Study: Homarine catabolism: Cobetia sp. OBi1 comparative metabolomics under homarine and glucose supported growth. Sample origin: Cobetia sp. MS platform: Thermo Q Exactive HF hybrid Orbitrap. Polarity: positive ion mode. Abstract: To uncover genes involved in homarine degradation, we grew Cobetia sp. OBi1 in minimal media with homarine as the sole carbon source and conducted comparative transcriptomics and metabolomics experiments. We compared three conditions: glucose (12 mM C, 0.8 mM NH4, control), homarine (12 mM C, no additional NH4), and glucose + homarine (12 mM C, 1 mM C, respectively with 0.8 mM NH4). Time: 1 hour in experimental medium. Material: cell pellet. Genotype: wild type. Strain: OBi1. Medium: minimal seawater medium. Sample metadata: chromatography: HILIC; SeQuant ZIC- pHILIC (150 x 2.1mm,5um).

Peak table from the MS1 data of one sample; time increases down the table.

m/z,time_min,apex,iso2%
193.002,10.42,6.0e4,-
167.155,10.42,4.3e4,-
272.970,10.42,4.3e4,-
313.997,10.42,3.4e4,-
365.106,10.42,3.3e4,-
179.056,10.42,3.1e4,-
339.265,10.42,2.4e4,-
178.059,10.42,2.3e4,-
180.982,10.42,2.3e4,-
474.895,10.42,1.9e4,-
294.952,10.42,1.9e4,-
469.939,10.42,1.5e4,-
140.986,10.42,1.4e4,-
140.082,10.42,1.2e4,-
193.095,10.42,1.1e4,-
181.029,10.42,1.1e4,-
338.057,10.42,1.0e4,-
116.144,10.42,9.5e3,-
368.180,10.42,8.9e3,-
262.238,10.42,8.3e3,-
251.224,10.42,8.3e3,-
79.990,10.42,7.9e3,-
283.090,10.44,5.9e4,-
178.987,10.44,5.7e4,-
244.080,10.44,4.3e4,-
250.052,10.44,3.7e4,-
181.015,10.44,3.2e4,-
140.057,10.44,2.5e4,-
166.065,10.44,2.5e4,-
165.051,10.44,2.1e4,-
165.068,10.44,1.9e4,-
164.971,10.44,1.8e4,-
304.115,10.44,1.7e4,-
283.041,10.44,1.6e4,-
133.064,10.44,1.4e4,-
166.059,10.44,1.4e4,-
370.963,10.44,1.3e4,-
319.162,10.44,1.2e4,-
456.028,10.44,1.2e4,-
391.961,10.44,1.1e4,-
